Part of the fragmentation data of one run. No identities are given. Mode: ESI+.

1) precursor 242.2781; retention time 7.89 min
strong (>30%): 121.0991 128.1045 235.9397

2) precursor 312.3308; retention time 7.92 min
strong (>30%): 312.3269
medium (5-30%): 105.0329 121.0278 135.1163 149.0607 169.1089 184.8885 255.0646 260.8597 262.0547 270.2801 272.1593 273.8628 308.8936

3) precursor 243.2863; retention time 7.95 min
strong (>30%): 184.8871 243.2873
medium (5-30%): 111.0640 192.8756

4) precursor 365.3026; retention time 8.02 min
strong (>30%): 365.3004
medium (5-30%): 90.9764 107.0911 111.1188 123.0394 184.0752 237.0025 243.1107 255.2101 260.2388 291.1374 301.1634 303.1431 321.7617

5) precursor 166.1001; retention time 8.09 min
strong (>30%): 124.0887 166.0978
medium (5-30%): 82.9780 84.0415 109.0635 123.0781 123.9747 125.0759 151.0050

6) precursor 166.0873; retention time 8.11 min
strong (>30%): 124.0850 125.0900
medium (5-30%): 80.9465 104.9966 108.9984 125.0705 126.8563

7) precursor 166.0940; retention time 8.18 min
strong (>30%): 124.0877 166.0976
medium (5-30%): 84.0487 125.0861 148.0872 149.0686 149.0860

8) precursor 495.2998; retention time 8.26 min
strong (>30%): 495.3016
medium (5-30%): 170.0359 184.0699 187.1426 203.1329 300.8265 349.0714 485.7577 492.4774
weak (<5%): 87.0364 107.9675 210.9975 322.3576 453.3783

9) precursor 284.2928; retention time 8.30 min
strong (>30%): 284.2955
medium (5-30%): 81.0696 83.0855 93.0124 111.1174 177.1686 235.9182 251.9058
weak (<5%): 97.1030 169.0208 169.1241 234.9040 236.8810 240.8782

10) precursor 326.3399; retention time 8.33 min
strong (>30%): 326.3448
medium (5-30%): 90.9283 90.9777 127.0543 144.1441 185.0343 190.8991 222.1023 228.8974 246.9056 255.1138 284.2781 285.2740 311.2319

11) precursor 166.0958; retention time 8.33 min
strong (>30%): 124.0876 166.0985
medium (5-30%): 77.0585 107.0845 124.0495 125.0733 149.0719 149.0901

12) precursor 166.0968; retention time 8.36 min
strong (>30%): 124.0875 166.1000
medium (5-30%): 82.9448 107.0611 125.0657 125.0880 138.0664 150.0663 152.0754

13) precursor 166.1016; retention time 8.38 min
strong (>30%): 124.0876
medium (5-30%): 82.0263 84.0454 110.0797 119.9785 120.0761 125.0744 125.0934 126.1357 148.0861 149.0740

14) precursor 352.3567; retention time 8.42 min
strong (>30%): 352.3558
medium (5-30%): 86.1053 103.0773 134.9732 151.0952 161.0806 175.1299 184.0746 209.0770 251.0861 284.8120 293.1401 293.1747 304.7817

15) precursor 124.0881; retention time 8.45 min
strong (>30%): 124.0871
weak (<5%): 83.0584

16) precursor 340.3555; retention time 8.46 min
strong (>30%): 340.3590
medium (5-30%): 83.0589 88.0682 109.1023 139.1078 149.0931 165.0602 299.1435 338.1059 338.1425 338.3374
weak (<5%): 105.0356 207.0787 322.1351

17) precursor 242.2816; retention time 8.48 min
strong (>30%): 242.2842
medium (5-30%): 120.0801 179.1090 184.8849 197.1902 202.1408
weak (<5%): 137.9674 154.9793 183.0856

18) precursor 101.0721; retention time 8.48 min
strong (>30%): 101.0723
weak (<5%): 93.0595 98.0072

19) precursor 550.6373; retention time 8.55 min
strong (>30%): 550.6294
weak (<5%): 81.0348 133.0981 140.0686 264.1960 273.1919 283.2353 298.3444 302.7069 315.2051 325.2187 351.2328 425.7446 454.7132

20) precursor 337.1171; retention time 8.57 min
strong (>30%): 124.0790 150.8123 163.0976 169.0340 172.0868 184.1672 191.1770 256.2564 279.1542 303.8843 310.1104 318.1051 321.2838 335.2203

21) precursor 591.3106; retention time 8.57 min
strong (>30%): 180.1036 343.1655 591.3141
medium (5-30%): 184.8874 264.2688 299.1417 301.1474 303.1643 344.1668 576.5838 588.5580 588.8895 589.3077 589.3707

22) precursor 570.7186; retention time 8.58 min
strong (>30%): 244.1712 570.7211
medium (5-30%): 90.9795 117.0898 140.9001 162.1132 173.1372 233.0696 234.1680 247.8298 305.8729 567.3696 568.5736 568.7778

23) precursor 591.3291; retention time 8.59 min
strong (>30%): 343.1677 589.3004
medium (5-30%): 180.1026 184.8885 284.8207 302.1662 303.1715 304.1802 334.1873 344.1569 345.1719 588.3994 588.5623 589.3963

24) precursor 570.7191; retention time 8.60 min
strong (>30%): 570.7192
medium (5-30%): 80.9502 186.1259 273.1802 438.7684 505.3330 568.5714
weak (<5%): 81.0299 175.1266 238.1727 284.3009 470.4218 532.6128 535.4741

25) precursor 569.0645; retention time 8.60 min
strong (>30%): 109.1014 145.1007 200.1215 215.1408 233.1823 282.2777 285.0014 287.9420 300.2945 306.1996 399.3116 409.2635 566.2654 567.3542

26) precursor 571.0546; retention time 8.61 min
strong (>30%): 571.0516
medium (5-30%): 81.0295 99.0820 184.8887 273.1812
weak (<5%): 117.0774 175.0799 186.1245 233.9277 244.1625 284.8085 368.9413 409.3242 568.5756

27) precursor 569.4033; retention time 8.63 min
strong (>30%): 81.0319 108.0888 117.0888 140.0676 186.1228 233.1723 242.8515 244.1550 300.2913 351.2317 380.2396 415.7018 567.4353 567.8315

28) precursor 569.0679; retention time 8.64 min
strong (>30%): 81.0340 117.0862 184.8842 206.1508 226.9413 229.1466 281.2485 283.2874 306.1928 336.9387 400.7360 510.4684 564.5209 566.5647

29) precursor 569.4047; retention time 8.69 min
strong (>30%): 77.0647 81.0327 117.0896 160.9162 175.1309 186.1255 215.1401 244.1654 284.8156 285.8215 286.8781 300.3052 314.1927 504.4482

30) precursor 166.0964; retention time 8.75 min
strong (>30%): 124.0898 166.0974
medium (5-30%): 83.0589 84.0456 97.0669 98.0778 123.0788 125.0888
weak (<5%): 125.0681 125.1109 148.0866 149.0786

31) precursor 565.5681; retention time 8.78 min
strong (>30%): 282.2777 283.2817 310.3114 311.3154 327.3374 563.3783 565.5713
medium (5-30%): 281.2905 284.8115 299.3082 302.8298 309.3287 338.1156 563.4167

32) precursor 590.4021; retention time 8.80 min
strong (>30%): 587.5475 590.3998
medium (5-30%): 175.1356 180.1007 236.2379 264.2690 301.1536 343.1618 576.5710 588.5529
weak (<5%): 81.0300 186.1275 247.8291 344.1748

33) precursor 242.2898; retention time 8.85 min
strong (>30%): 85.1045 135.8799 172.0874 184.8879 199.2388 213.1014 215.1378
medium (5-30%): 196.0899

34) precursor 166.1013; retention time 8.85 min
strong (>30%): 124.0871 166.0988
medium (5-30%): 123.0769 125.0769 149.0811 150.0690 151.0107
weak (<5%): 83.0591 147.0939

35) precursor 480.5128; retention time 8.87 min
strong (>30%): 480.5175
medium (5-30%): 83.0889 85.1023 204.0215 236.2393 237.2370 256.2643 279.1019 313.1456 328.3195 361.2558 474.0341 477.4301 478.4706

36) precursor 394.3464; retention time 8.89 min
strong (>30%): 394.3443
medium (5-30%): 90.9752 134.0975 226.9552 346.7859
weak (<5%): 95.0524 135.8267 150.0267 158.9651 167.0681 170.0994 212.1013 335.1812 349.8255

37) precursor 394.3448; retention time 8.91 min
strong (>30%): 90.9760 91.9805 118.0644 134.0967 191.1820 374.2854 377.3195
medium (5-30%): 83.0221 186.8913 226.9519 248.9246 283.2151 334.2099 368.2049

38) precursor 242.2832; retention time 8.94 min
strong (>30%): 242.2826
medium (5-30%): 85.1016 90.9759 107.9668 116.1427 175.0329 226.1788

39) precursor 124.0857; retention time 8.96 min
strong (>30%): 124.0871
weak (<5%): 83.0630 108.0744

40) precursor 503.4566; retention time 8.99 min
strong (>30%): 503.4501
medium (5-30%): 151.1477 156.9458 175.1255 184.8783 193.0515 252.8740 295.8944 320.8690 337.2315 343.2243 363.0231 447.6966 500.2505

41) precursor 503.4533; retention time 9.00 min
strong (>30%): 503.4532
medium (5-30%): 184.8955 233.1071 255.1171 263.0902 279.1233 280.8306 346.7891 359.7267 381.0314 388.8606 457.2829 460.3815 501.3071

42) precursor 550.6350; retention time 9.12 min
strong (>30%): 550.6290
medium (5-30%): 298.3469
weak (<5%): 80.9498 87.0435 190.8634 204.9954 216.9201 232.1458 250.2549 391.9914 393.2234 482.7640 505.6682 548.6432

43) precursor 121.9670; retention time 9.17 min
strong (>30%): 121.9661
medium (5-30%): 77.0412 107.0752

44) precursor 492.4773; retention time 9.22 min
strong (>30%): 236.2377 264.2704 492.4826
medium (5-30%): 158.9620 219.1444 252.2658 254.9691 282.2770 282.2992 325.8633 326.8737 331.0621 337.1500 361.9625

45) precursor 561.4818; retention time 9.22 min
strong (>30%): 561.4864
medium (5-30%): 158.9641 169.0498 184.8880 190.8974 226.9502 245.2257 282.2793 310.3009 333.2853 559.3901 559.4774 559.5208 559.8682

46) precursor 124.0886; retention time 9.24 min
strong (>30%): 124.0870
weak (<5%): 82.0678

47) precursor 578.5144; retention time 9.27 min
strong (>30%): 578.5189
medium (5-30%): 87.0459 264.2699 320.8628 342.1701 373.0214 402.9051 410.8662 411.7807 430.8667 575.3900 575.4948 576.3701 576.4160

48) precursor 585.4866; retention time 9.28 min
strong (>30%): 585.4843
medium (5-30%): 583.3856 583.9003
weak (<5%): 141.1179 248.8600 252.2703 333.3332 343.1633 352.7916 402.8340 446.2417 465.2312 568.5152 582.3557

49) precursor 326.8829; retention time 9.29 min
strong (>30%): 90.9771
medium (5-30%): 95.0489 108.9889 135.0005 137.0602 158.9662 169.0308 169.1328 184.9570 190.9011 190.9507 228.8920 252.8745 284.1747

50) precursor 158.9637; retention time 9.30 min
strong (>30%): 90.9771
medium (5-30%): 135.9606

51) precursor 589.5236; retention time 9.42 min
strong (>30%): 311.2981 587.5478 589.5195
medium (5-30%): 90.9646 95.0880 135.1162 147.0261 253.9309 299.1443 305.2429 312.2886 343.1706 352.9123 586.4720

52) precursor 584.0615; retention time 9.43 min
strong (>30%): 80.9522 265.2551 283.2603 582.3757 584.0699
medium (5-30%): 115.0452 175.9516 177.1220 221.0346 311.2917 345.2471 369.0118 543.0617 581.4487

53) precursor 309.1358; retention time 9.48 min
strong (>30%): 113.0596 174.0219 191.1739 201.1126 237.1368 239.1639 240.9076 240.9780 242.0066 265.2586 268.9686 277.1811 291.1528 307.1787

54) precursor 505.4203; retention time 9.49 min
strong (>30%): 505.4227
medium (5-30%): 95.0895 132.9895 211.0783 223.0479 237.1122 240.8603 245.0678 437.1848 457.2656 487.4207 502.3623 503.2860 503.3534

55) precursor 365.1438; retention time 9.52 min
strong (>30%): 90.9790 158.9645 184.8891 199.0734 226.9444 268.1758 279.1628 299.2102 311.1958
medium (5-30%): 129.9852 177.1244 191.0184 199.1057 221.1156

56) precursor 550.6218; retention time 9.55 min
strong (>30%): 298.3481
medium (5-30%): 107.0854 213.0086 226.9496 248.9296 264.2989 274.2059 275.9656 281.1476 296.3192 299.3450 319.1603 536.6790 548.5043

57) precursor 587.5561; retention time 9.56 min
strong (>30%): 587.5493
medium (5-30%): 95.0900 184.8900 218.9216 235.1299 278.2834 311.2946 343.1687 363.8376 583.9796 584.0597 584.3893 584.7327 585.4396

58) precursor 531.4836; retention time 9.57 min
strong (>30%): 226.9523 531.4845
medium (5-30%): 80.9500 90.9785 436.9402 529.3766 529.5331
weak (<5%): 158.9650 184.8945 190.0549 195.9699 227.0878 263.2361 513.4757

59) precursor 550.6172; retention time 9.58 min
strong (>30%): 216.9262 298.3462
medium (5-30%): 81.0309 127.1492 148.9275 157.1263 227.9589 243.9339 257.0735 299.3443 442.8925 526.0020 530.3364 548.5012

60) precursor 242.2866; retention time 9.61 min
strong (>30%): 85.1017 107.9666 124.0872 172.0906 172.9742 173.0211 177.0061 203.9708

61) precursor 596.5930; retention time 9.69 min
strong (>30%): 90.9780 184.8876 226.9548 256.2638 266.2890 322.2264 362.9366 504.9265 578.5903 579.5864
medium (5-30%): 157.1259 294.9379 312.3161 340.3596

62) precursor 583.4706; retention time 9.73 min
strong (>30%): 184.8887 309.2896 566.5495 581.2791 583.4669
medium (5-30%): 82.9464 163.1447 181.0996 195.9705 280.2984 282.2792 313.8676 390.9616 554.1387

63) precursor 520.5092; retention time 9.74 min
strong (>30%): 264.2693 282.2747 520.5048
medium (5-30%): 90.9799 121.0991 170.0278 226.9486 236.2464 252.2653 265.2671 270.3170 298.3495 425.2281 518.5651

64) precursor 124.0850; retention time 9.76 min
strong (>30%): 124.0871
weak (<5%): 83.0609 84.0434 92.9514 107.0618

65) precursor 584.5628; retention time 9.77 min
strong (>30%): 298.3031 331.2613 549.5266 566.5495 567.5607 582.3696 582.8708 584.5690
medium (5-30%): 80.9466 97.0681 268.2625 280.3064 520.5020 550.5159

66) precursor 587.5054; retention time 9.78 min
strong (>30%): 584.5676 587.4985
medium (5-30%): 80.9490 95.0873 158.9605 268.2991 280.2982 298.3120 299.3115 331.2542 566.5521 567.5444 585.4899 585.5740

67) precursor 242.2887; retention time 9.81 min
strong (>30%): 87.9670 90.9788 172.9775 173.9920 185.1061 198.0673 218.9914

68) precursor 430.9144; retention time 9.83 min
strong (>30%): 158.9650 226.9497 429.2918
medium (5-30%): 90.9749 127.1493 220.8610 227.9586 228.9581 261.0214 294.9370 318.8799 321.1510 384.9799 428.3039

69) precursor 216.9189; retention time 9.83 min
strong (>30%): 80.9498 90.9786
medium (5-30%): 121.0817

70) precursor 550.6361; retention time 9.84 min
strong (>30%): 550.6308
medium (5-30%): 298.3465
weak (<5%): 90.9795 158.9664 218.9254 226.9711 279.1291 296.3318 298.3035 299.3434 345.2371 386.9348 415.2447 421.8645

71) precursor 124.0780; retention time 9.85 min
strong (>30%): 83.0608 121.9441

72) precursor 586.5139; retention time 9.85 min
strong (>30%): 586.5138
medium (5-30%): 87.9822 226.9481 236.2404 257.9956 264.2753 289.8528 298.3168 326.8770 352.9012 566.5518 572.5334 583.3599 584.5713

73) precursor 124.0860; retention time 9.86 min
strong (>30%): 124.0872
weak (<5%): 83.0603 84.0816 107.0615

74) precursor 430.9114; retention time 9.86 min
strong (>30%): 90.9772 226.9522
medium (5-30%): 98.9509 158.9617 195.9756 227.9564 296.0969 333.1195 340.9380 355.2226 361.2353 428.3014 429.2200 429.2830

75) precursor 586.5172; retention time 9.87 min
strong (>30%): 583.3749 586.5111
medium (5-30%): 80.9491 216.9199 236.2446 326.2960 352.8945 464.2234 548.5644 566.5380 567.5585 583.8839 584.2807 584.5634

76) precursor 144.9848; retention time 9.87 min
strong (>30%): 121.9656
medium (5-30%): 131.9610 144.9817
weak (<5%): 123.9673

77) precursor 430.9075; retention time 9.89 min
strong (>30%): 226.9513
medium (5-30%): 90.9773 91.9829 158.9624 170.0312 184.8908 226.9226 228.9669 298.3371 320.8776 363.1910 364.9774 428.3061 429.2944

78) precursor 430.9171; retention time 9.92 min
strong (>30%): 226.9495
medium (5-30%): 80.9489 90.9743 158.9653 184.8905 218.9265 428.3041 429.2905
weak (<5%): 159.9719 197.0242 226.2210 294.9304 429.3671

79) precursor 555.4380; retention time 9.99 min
strong (>30%): 273.1795 327.2305 552.6323 555.4330
medium (5-30%): 80.9488 158.9660 218.9188 226.9506 305.9442 353.8029 535.5231 553.3504 553.6492 553.8483

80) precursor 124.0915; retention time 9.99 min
strong (>30%): 83.0602 84.0472 96.0810 107.0623

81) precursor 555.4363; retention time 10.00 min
strong (>30%): 555.4380
medium (5-30%): 273.1802 300.3557 327.2298 352.8946 501.3362 551.6331 552.6364 553.2386 553.2754 553.3506 553.6223 553.8333
weak (<5%): 87.0435

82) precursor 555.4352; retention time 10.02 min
strong (>30%): 552.6344 555.4357
medium (5-30%): 226.9560 273.1801 327.2238 328.2253 352.8070 551.6379 552.6794 553.3439 553.8492
weak (<5%): 126.0321 190.0193 553.6390

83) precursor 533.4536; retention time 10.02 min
strong (>30%): 226.9518 531.3840 533.4578
medium (5-30%): 90.9755 158.9616 191.0179 226.9241 233.0307 280.2625 282.2785 296.8556 531.3079 531.4909 531.5643

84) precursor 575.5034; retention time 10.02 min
strong (>30%): 575.5031
medium (5-30%): 90.9781 107.9643 121.1018 123.0404 158.9644 209.0773 258.0036 265.2704 336.9323 393.1872 508.3267 559.3098 565.3541

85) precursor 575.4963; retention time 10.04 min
strong (>30%): 575.5003
medium (5-30%): 169.9925 184.9735 226.9438 245.0741 294.9526 347.2963 403.1239 436.9828 562.5316 566.4363 573.3188 573.3599 573.4926

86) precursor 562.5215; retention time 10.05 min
strong (>30%): 90.9745 226.9497 559.3864 559.5215 560.5185 562.5155
medium (5-30%): 115.0575 158.9635 167.1803 169.0374 256.9727 310.3179 358.9437 560.3724

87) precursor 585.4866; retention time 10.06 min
strong (>30%): 226.9556 582.3564 582.8779 583.3701 585.4907
medium (5-30%): 195.9717 245.9698 282.2832 290.9476 317.2227 368.9578 495.8989 583.5524 583.8821

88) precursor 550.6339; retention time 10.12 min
strong (>30%): 550.6291
weak (<5%): 101.0700 107.9669 158.9625 233.0794 264.2679 290.1349 296.3352 298.3465 299.3485 530.9998 534.5373 548.3792 548.5494

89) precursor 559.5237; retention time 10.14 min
strong (>30%): 559.5176
medium (5-30%): 90.9789 105.0134 158.9660 196.9852 226.9538 268.1214 275.1522 285.0768 286.9958 326.9434 328.9348 544.9573 557.5107

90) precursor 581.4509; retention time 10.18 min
strong (>30%): 325.2129 581.4532
medium (5-30%): 107.9617 111.0131 140.0712 152.9680 158.9678 195.9681 235.9640 301.2133 302.2127 399.9172 511.0006 578.6566

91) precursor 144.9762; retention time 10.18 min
strong (>30%): 121.9662
medium (5-30%): 131.9614

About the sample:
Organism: Homo sapiens
Mass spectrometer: impact
Preparation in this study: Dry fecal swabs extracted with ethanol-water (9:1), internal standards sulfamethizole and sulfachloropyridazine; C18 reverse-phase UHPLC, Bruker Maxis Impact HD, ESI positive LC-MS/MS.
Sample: method: C18 reverse phase, ESI positive, Maxis Impact HD; material: feces; extract: ethanol-water (9:1); clinical group: healthy; time: day 6
Dataset: Malawi Legume Study
